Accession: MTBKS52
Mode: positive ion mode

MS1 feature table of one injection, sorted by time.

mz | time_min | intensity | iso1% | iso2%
154.007 | 11.41 | 7.9e0 | - | -
126.970 | 11.42 | 9.1e0 | - | -
110.521 | 11.42 | 1.2e1 | - | -
102.032 | 11.42 | 1.1e1 | - | -
183.988 | 11.42 | 6.1e0 | - | -
522.257 | 11.43 | 7.1e0 | - | -
108.024 | 11.44 | 7.1e0 | - | -
111.888 | 11.45 | 7.1e0 | - | -
145.962 | 11.46 | 2.0e1 | - | -
139.030 | 11.46 | 1.4e1 | - | -
144.992 | 11.47 | 1.7e1 | - | -
100.015 | 11.47 | 1.3e1 | - | -
494.791 | 11.47 | 4.1e0 | - | -
113.967 | 11.48 | 3.6e1 | - | -
520.339 | 11.51 | 7.7e1 | - | -
113.023 | 11.53 | 2.8e1 | - | -
130.970 | 11.53 | 4.9e1 | - | -
102.031 | 11.53 | 9.1e0 | - | -
100.514 | 11.55 | 5.4e1 | - | -
143.964 | 11.55 | 4.1e1 | - | -
114.013 | 11.55 | 1.1e1 | - | -
182.981 | 11.56 | 8.6e1 | - | -
241.882 | 11.57 | 5.2e1 | - | -
111.522 | 11.58 | 4.9e1 | - | -
159.969 | 11.58 | 1.7e1 | - | -
102.028 | 11.58 | 1.1e1 | - | -
139.985 | 11.59 | 3.0e1 | - | -
478.304 | 11.64 | 5.3e1 | - | -
100.012 | 11.65 | 1.2e1 | - | -
112.516 | 11.67 | 3.3e1 | - | -
102.034 | 11.67 | 1.2e1 | - | -
147.971 | 11.67 | 1.0e1 | - | -
187.957 | 11.68 | 1.1e1 | - | -
143.962 | 11.69 | 3.8e1 | - | -
124.961 | 11.70 | 1.3e1 | - | -
257.904 | 11.71 | 6.2e0 | - | -
101.070 | 11.72 | 3.3e1 | - | -
130.971 | 11.73 | 5.6e1 | - | -
113.969 | 11.73 | 3.3e1 | - | -
111.522 | 11.74 | 6.0e1 | - | -
101.064 | 11.74 | 1.8e1 | - | -
143.964 | 11.76 | 4.9e1 | - | -
128.960 | 11.76 | 2.8e1 | - | -
100.013 | 11.76 | 1.5e1 | - | -
111.974 | 11.77 | 1.1e1 | - | -
172.978 | 11.78 | 2.2e1 | - | -
112.112 | 11.79 | 3.7e0 | - | -
101.502 | 11.80 | 1.1e1 | - | -
115.964 | 11.81 | 1.3e1 | - | -
144.975 | 11.82 | 1.1e1 | - | -
101.067 | 11.83 | 1.8e1 | - | -
223.987 | 11.84 | 4.3e1 | - | -
102.097 | 11.85 | 7.7e0 | - | -
201.003 | 11.86 | 1.8e1 | - | -
111.523 | 11.86 | 6.7e1 | - | -
113.964 | 11.89 | 4.1e1 | - | -
445.313 | 11.90 | 6.4e1 | - | -
110.520 | 11.91 | 1.7e1 | - | -
145.954 | 11.92 | 2.2e1 | - | -
165.063 | 11.92 | 1.0e1 | - | -
125.962 | 11.93 | 1.1e1 | - | -
113.970 | 11.94 | 2.6e1 | - | -
130.967 | 11.95 | 4.5e1 | - | -
154.963 | 11.95 | 2.7e1 | - | -
358.248 | 11.95 | 2.0e1 | - | -
159.965 | 11.95 | 1.7e1 | - | -
153.960 | 11.95 | 1.6e1 | - | -
147.971 | 11.95 | 1.6e1 | - | -
327.246 | 11.95 | 1.2e1 | - | -
188.966 | 11.96 | 1.7e1 | - | -
313.240 | 11.97 | 5.2e1 | - | -
490.357 | 11.98 | 9.9e0 | - | -
144.981 | 11.99 | 1.5e1 | - | -
130.017 | 11.99 | 8.1e0 | - | -
223.986 | 12.02 | 4.3e1 | - | -
159.974 | 12.02 | 1.8e1 | - | -
188.981 | 12.02 | 1.5e1 | - | -
101.076 | 12.03 | 3.6e1 | - | -
128.958 | 12.03 | 1.9e1 | - | -
149.991 | 12.04 | 1.8e1 | - | -
112.521 | 12.05 | 3.0e1 | - | -
114.021 | 12.06 | 1.1e1 | - | -
142.990 | 12.07 | 1.9e1 | - | -
195.993 | 12.08 | 2.6e1 | - | -
402.294 | 12.08 | 2.3e1 | - | -
153.985 | 12.09 | 1.7e1 | - | -
102.504 | 12.09 | 8.1e0 | - | -
223.995 | 12.10 | 6.9e1 | - | -
130.972 | 12.10 | 3.9e1 | - | -
154.978 | 12.13 | 5.7e1 | - | -
130.982 | 12.13 | 3.0e1 | - | -
224.999 | 12.13 | 1.5e1 | - | -
410.347 | 12.13 | 1.0e1 | - | -
130.962 | 12.13 | 2.5e1 | - | -
110.523 | 12.13 | 1.1e1 | - | -
108.024 | 12.13 | 9.1e0 | - | -
497.321 | 12.14 | 1.8e1 | - | -
115.970 | 12.15 | 1.3e1 | - | -
125.984 | 12.15 | 1.1e1 | - | -
155.966 | 12.16 | 1.0e1 | - | -
459.308 | 12.19 | 1.7e1 | - | -
124.958 | 12.19 | 1.4e1 | - | -
108.971 | 12.19 | 1.1e1 | - | -
113.967 | 12.20 | 3.9e1 | - | -
100.018 | 12.21 | 1.4e1 | - | -
101.068 | 12.22 | 2.7e1 | - | -
166.982 | 12.22 | 1.8e1 | - | -
415.317 | 12.23 | 2.8e1 | - | -
114.013 | 12.23 | 8.5e0 | - | -
126.981 | 12.24 | 1.8e1 | - | -
169.971 | 12.24 | 5.1e0 | - | -
142.988 | 12.24 | 2.1e1 | - | -
183.963 | 12.26 | 1.2e1 | - | -
188.979 | 12.27 | 1.3e1 | - | -
152.977 | 12.27 | 5.8e0 | - | -
306.920 | 12.28 | 7.1e0 | - | -
168.003 | 12.29 | 9.1e0 | - | -
150.002 | 12.29 | 6.1e0 | - | -
459.315 | 12.30 | 1.1e1 | - | -
119.014 | 12.30 | 8.1e0 | - | -
109.525 | 12.30 | 6.1e0 | - | -
115.967 | 12.30 | 9.9e0 | - | -
110.521 | 12.31 | 1.4e1 | - | -
178.993 | 12.32 | 1.2e1 | - | -
159.969 | 12.34 | 1.4e1 | - | -
224.989 | 12.35 | 1.7e1 | - | -
115.962 | 12.35 | 1.0e1 | - | -
223.994 | 12.35 | 7.1e1 | - | -
195.998 | 12.35 | 4.2e1 | - | -
101.071 | 12.35 | 2.7e1 | - | -
108.021 | 12.35 | 1.1e1 | - | -
143.964 | 12.36 | 6.0e1 | - | -
108.969 | 12.36 | 1.0e1 | - | -
102.036 | 12.37 | 1.0e1 | - | -
137.964 | 12.37 | 8.9e0 | - | -
112.518 | 12.38 | 4.1e1 | - | -
143.959 | 12.40 | 4.8e1 | - | -
522.361 | 12.40 | 2.4e1 | - | -
304.909 | 12.41 | 6.1e0 | - | -
125.967 | 12.41 | 1.9e1 | - | -
100.012 | 12.43 | 1.3e1 | - | -
130.972 | 12.44 | 2.9e1 | - | -
113.964 | 12.46 | 3.2e1 | - | -
110.520 | 12.46 | 1.4e1 | - | -
188.988 | 12.46 | 1.4e1 | - | -
124.964 | 12.46 | 9.1e0 | - | -
102.504 | 12.46 | 5.8e0 | - | -
114.012 | 12.47 | 1.1e1 | - | -
223.984 | 12.48 | 6.4e1 | - | -
113.516 | 12.49 | 5.1e0 | - | -
141.004 | 12.50 | 3.4e1 | - | -
147.958 | 12.50 | 9.5e0 | - | -
101.509 | 12.50 | 8.1e0 | - | -
140.955 | 12.51 | 3.1e1 | - | -
170.000 | 12.51 | 5.1e0 | - | -
112.520 | 12.51 | 5.1e1 | - | -
128.962 | 12.51 | 1.7e1 | - | -
158.004 | 12.51 | 1.1e1 | - | -
113.019 | 12.52 | 4.1e1 | - | -
271.891 | 12.52 | 8.4e0 | - | -
112.967 | 12.52 | 6.6e0 | - | -
143.962 | 12.53 | 5.5e1 | - | -
111.790 | 12.53 | 5.1e0 | - | -
165.989 | 12.55 | 4.9e1 | - | -
241.891 | 12.55 | 4.8e1 | - | -
258.889 | 12.57 | 1.9e1 | - | -
128.968 | 12.57 | 1.4e1 | - | -
195.996 | 12.57 | 3.6e1 | - | -
151.973 | 12.57 | 1.7e1 | - | -
102.030 | 12.57 | 1.5e1 | - | -
149.956 | 12.57 | 1.4e1 | - | -
114.017 | 12.58 | 1.3e1 | - | -
100.023 | 12.58 | 1.1e1 | - | -
109.022 | 12.58 | 7.1e0 | - | -
111.526 | 12.59 | 6.8e1 | - | -
101.510 | 12.59 | 1.2e1 | - | -
340.343 | 12.62 | 1.6e1 | - | -
147.976 | 12.63 | 1.4e1 | - | -
143.956 | 12.64 | 5.4e1 | - | -
474.324 | 12.64 | 9.1e0 | - | -
522.337 | 12.64 | 7.2e0 | - | -
153.968 | 12.65 | 2.6e1 | - | -
284.916 | 12.65 | 2.5e1 | - | -
179.000 | 12.65 | 1.3e1 | - | -
149.025 | 12.65 | 7.1e0 | - | -
102.090 | 12.65 | 6.1e0 | - | -
113.961 | 12.68 | 3.3e1 | - | -
166.984 | 12.68 | 1.7e1 | - | -
110.513 | 12.69 | 1.3e1 | - | -
154.967 | 12.70 | 4.8e1 | - | -
113.019 | 12.70 | 3.6e1 | - | -
145.956 | 12.71 | 3.0e1 | - | -
130.967 | 12.72 | 2.5e1 | - | -
113.016 | 12.73 | 4.5e1 | - | -
101.075 | 12.73 | 3.3e1 | - | -
284.898 | 12.73 | 2.5e1 | - | -
130.012 | 12.73 | 5.1e0 | - | -
125.968 | 12.74 | 2.3e1 | - | -
313.898 | 12.74 | 1.4e1 | - | -
144.982 | 12.75 | 1.9e1 | - | -
185.988 | 12.76 | 1.7e1 | - | -
158.015 | 12.76 | 1.0e1 | - | -
183.984 | 12.77 | 1.9e1 | - | -
113.966 | 12.78 | 3.0e1 | - | -
101.002 | 12.78 | 9.1e0 | - | -
114.018 | 12.79 | 1.3e1 | - | -
144.960 | 12.79 | 6.3e0 | - | -
165.980 | 12.79 | 3.1e1 | - | -
407.322 | 12.80 | 5.7e0 | - | -
143.964 | 12.81 | 6.7e1 | - | -
115.964 | 12.82 | 1.1e1 | - | -
112.517 | 12.83 | 4.2e1 | - | -
119.015 | 12.83 | 1.1e1 | - | -
159.968 | 12.84 | 1.1e1 | - | -
429.332 | 12.84 | 4.6e1 | - | -
139.988 | 12.84 | 4.2e1 | - | -
100.511 | 12.85 | 6.2e1 | - | -
112.510 | 12.85 | 2.3e1 | - | -
169.981 | 12.85 | 1.1e1 | - | -
429.308 | 12.86 | 4.1e1 | - | -
155.973 | 12.88 | 1.4e1 | - | -
102.035 | 12.88 | 8.1e0 | - | -
156.985 | 12.89 | 1.1e1 | - | -
195.999 | 12.90 | 4.3e1 | - | -
144.986 | 12.90 | 1.7e1 | - | -
257.921 | 12.90 | 5.1e0 | - | -
111.522 | 12.92 | 7.4e1 | - | -
143.963 | 12.92 | 7.2e1 | - | -
126.975 | 12.92 | 1.9e1 | - | -
100.509 | 12.93 | 6.3e1 | - | -
129.046 | 12.95 | 6.0e0 | - | -
139.988 | 12.97 | 5.0e1 | - | -
126.995 | 12.97 | 6.7e0 | - | -
111.636 | 12.97 | 5.1e0 | - | -
102.031 | 12.99 | 1.0e1 | - | -
140.951 | 13.00 | 2.4e1 | - | -
124.954 | 13.00 | 1.3e1 | - | -
112.958 | 13.01 | 6.3e0 | - | -
154.974 | 13.02 | 7.1e1 | - | -
149.963 | 13.02 | 1.8e1 | - | -
149.999 | 13.02 | 1.1e1 | - | -
306.887 | 13.03 | 8.4e0 | - | -
119.013 | 13.05 | 8.5e0 | - | -
111.525 | 13.06 | 7.5e1 | - | -
142.995 | 13.06 | 2.1e1 | - | -
100.014 | 13.06 | 1.8e1 | - | -
112.519 | 13.06 | 4.2e1 | - | -
125.957 | 13.06 | 8.6e0 | - | -
169.982 | 13.06 | 6.1e0 | - | -
113.964 | 13.08 | 2.2e1 | - | -
108.962 | 13.08 | 1.5e1 | - | -
110.522 | 13.08 | 1.3e1 | - | -
101.072 | 13.09 | 3.1e1 | - | -
113.978 | 13.10 | 1.9e1 | - | -
152.993 | 13.10 | 9.1e0 | - | -
143.963 | 13.11 | 7.0e1 | - | -
139.990 | 13.11 | 6.0e1 | - | -
128.957 | 13.11 | 1.2e1 | - | -
139.029 | 13.12 | 1.4e1 | - | -
124.963 | 13.12 | 8.3e0 | - | -
157.999 | 13.13 | 1.2e1 | - | -
147.966 | 13.13 | 1.0e1 | - | -
112.629 | 13.13 | 6.1e0 | - | -
159.966 | 13.16 | 8.1e0 | - | -
112.517 | 13.17 | 4.4e1 | - | -
241.885 | 13.17 | 4.3e1 | - | -
119.010 | 13.17 | 1.2e1 | - | -
137.973 | 13.17 | 1.2e1 | - | -
108.031 | 13.18 | 1.1e1 | - | -
124.948 | 13.18 | 7.3e0 | - | -
229.155 | 13.18 | 4.1e0 | - | -
101.513 | 13.20 | 1.6e1 | - | -
140.998 | 13.21 | 5.0e1 | - | -
114.016 | 13.25 | 1.3e1 | - | -
165.984 | 13.26 | 3.2e1 | - | -
526.493 | 13.26 | 7.1e0 | - | -
112.520 | 13.27 | 4.7e1 | - | -
101.066 | 13.28 | 3.8e1 | - | -
144.983 | 13.29 | 2.6e1 | - | -
185.984 | 13.29 | 2.0e1 | - | -
153.975 | 13.29 | 1.8e1 | - | -
187.977 | 13.29 | 1.6e1 | - | -
113.520 | 13.29 | 9.1e0 | - | -
141.963 | 13.30 | 8.1e1 | - | -
140.992 | 13.30 | 5.5e1 | - | -
195.996 | 13.30 | 4.5e1 | - | -
137.976 | 13.30 | 1.6e1 | - | -
119.017 | 13.30 | 1.0e1 | - | -
100.016 | 13.31 | 1.7e1 | - | -
158.969 | 13.32 | 7.3e1 | - | -
153.949 | 13.33 | 1.4e1 | - | -
154.974 | 13.34 | 7.8e1 | - | -
113.971 | 13.34 | 2.6e1 | - | -
126.974 | 13.35 | 1.2e1 | - | -
113.528 | 13.38 | 7.2e0 | - | -
119.010 | 13.39 | 1.1e1 | - | -
575.418 | 13.39 | 9.8e0 | - | -
620.584 | 13.39 | 8.1e0 | - | -
110.522 | 13.40 | 1.7e1 | - | -
187.976 | 13.40 | 1.5e1 | - | -
115.964 | 13.40 | 1.5e1 | - | -
224.992 | 13.41 | 2.6e1 | - | -
142.964 | 13.41 | 1.1e1 | - | -
100.013 | 13.42 | 1.8e1 | - | -
159.970 | 13.43 | 1.0e1 | - | -
109.518 | 13.43 | 8.1e0 | - | -
109.027 | 13.43 | 6.1e0 | - | -
137.973 | 13.44 | 1.3e1 | - | -
412.367 | 13.44 | 8.1e0 | - | -
112.520 | 13.45 | 4.8e1 | - | -
140.955 | 13.45 | 2.1e1 | - | -
154.973 | 13.47 | 7.5e1 | - | -
113.020 | 13.47 | 4.2e1 | - | -
112.515 | 13.47 | 4.1e1 | - | -
156.963 | 13.47 | 1.3e1 | - | -
285.903 | 13.48 | 1.1e1 | - | -
147.972 | 13.48 | 1.0e1 | - | -
195.999 | 13.49 | 4.6e1 | - | -
156.999 | 13.49 | 1.1e1 | - | -
147.003 | 13.49 | 9.0e0 | - | -
128.965 | 13.50 | 8.8e0 | - | -
579.651 | 13.50 | 5.1e0 | - | -
618.591 | 13.51 | 5.1e0 | - | -
462.400 | 13.52 | 1.2e1 | - | -
243.892 | 13.53 | 2.9e1 | - | -
110.524 | 13.53 | 1.1e1 | - | -
449.365 | 13.53 | 6.1e0 | - | -
102.033 | 13.54 | 1.3e1 | - | -
143.960 | 13.55 | 7.5e1 | - | -
109.516 | 13.56 | 8.1e0 | - | -
438.400 | 13.57 | 1.0e1 | - | -
100.510 | 13.58 | 7.5e1 | - | -
112.518 | 13.58 | 5.4e1 | - | -
102.024 | 13.58 | 9.1e0 | - | -
538.603 | 13.58 | 6.1e0 | - | -
113.970 | 13.59 | 1.9e1 | - | -
119.018 | 13.59 | 7.1e0 | - | -
427.403 | 13.60 | 6.1e0 | - | -
156.985 | 13.61 | 1.7e1 | - | -
153.985 | 13.61 | 1.5e1 | - | -
109.524 | 13.61 | 9.1e0 | - | -
140.994 | 13.61 | 5.2e1 | - | -
195.998 | 13.61 | 4.9e1 | - | -
137.970 | 13.61 | 9.1e0 | - | -
158.965 | 13.63 | 6.5e1 | 11 | -
126.974 | 13.63 | 7.8e0 | - | -
151.983 | 13.64 | 1.0e1 | - | -
110.521 | 13.65 | 1.5e1 | - | -
648.622 | 13.66 | 9.1e0 | - | -
465.397 | 13.66 | 6.3e0 | - | -
183.972 | 13.67 | 2.8e1 | - | -
181.986 | 13.67 | 8.4e0 | - | -
496.442 | 13.67 | 8.1e0 | - | -
143.964 | 13.68 | 7.9e1 | - | -
115.970 | 13.68 | 1.8e1 | - | -
117.968 | 13.69 | 7.1e0 | - | -
100.510 | 13.70 | 7.2e1 | - | -
751.515 | 13.70 | 1.7e1 | - | -
101.014 | 13.70 | 1.2e1 | - | -
178.995 | 13.70 | 1.1e1 | - | -
111.585 | 13.70 | 5.1e0 | - | -
101.072 | 13.72 | 4.8e1 | - | -
140.995 | 13.72 | 4.1e1 | - | -
124.972 | 13.72 | 6.5e0 | - | -
195.996 | 13.73 | 3.5e1 | - | -
114.024 | 13.73 | 1.5e1 | - | -
453.416 | 13.73 | 8.2e0 | - | -
554.587 | 13.74 | 9.1e0 | - | -
545.412 | 13.75 | 6.1e0 | - | -
145.957 | 13.76 | 3.5e1 | - | -
492.444 | 13.76 | 1.4e1 | - | -
111.854 | 13.76 | 5.1e0 | - | -
183.958 | 13.77 | 2.7e1 | - | -
102.037 | 13.77 | 1.0e1 | - | -
152.979 | 13.77 | 5.1e0 | - | -
473.338 | 13.77 | 1.0e1 | - | -
101.009 | 13.78 | 7.9e0 | - | -
113.018 | 13.79 | 6.2e1 | - | -
241.886 | 13.79 | 3.9e1 | - | -
580.577 | 13.79 | 1.2e1 | - | -
110.523 | 13.80 | 1.4e1 | - | -
490.405 | 13.80 | 1.3e1 | - | -
144.976 | 13.82 | 1.8e1 | - | -
578.600 | 13.82 | 9.1e0 | - | -
112.534 | 13.83 | 1.8e1 | - | -
146.986 | 13.83 | 1.2e1 | - | -
151.984 | 13.85 | 1.4e1 | - | -
178.991 | 13.85 | 1.2e1 | - | -
101.072 | 13.86 | 3.3e1 | - | -
476.449 | 13.86 | 1.6e1 | - | -
584.487 | 13.86 | 1.0e1 | - | -
508.476 | 13.86 | 9.1e0 | - | -
453.766 | 13.86 | 6.1e0 | - | -
141.967 | 13.87 | 7.8e1 | - | -
594.615 | 13.87 | 1.6e1 | - | -
108.028 | 13.88 | 8.1e0 | - | -
517.388 | 13.88 | 7.1e0 | - | -
143.964 | 13.88 | 8.0e1 | - | -
183.969 | 13.89 | 2.7e1 | - | -
286.913 | 13.89 | 2.5e1 | - | -
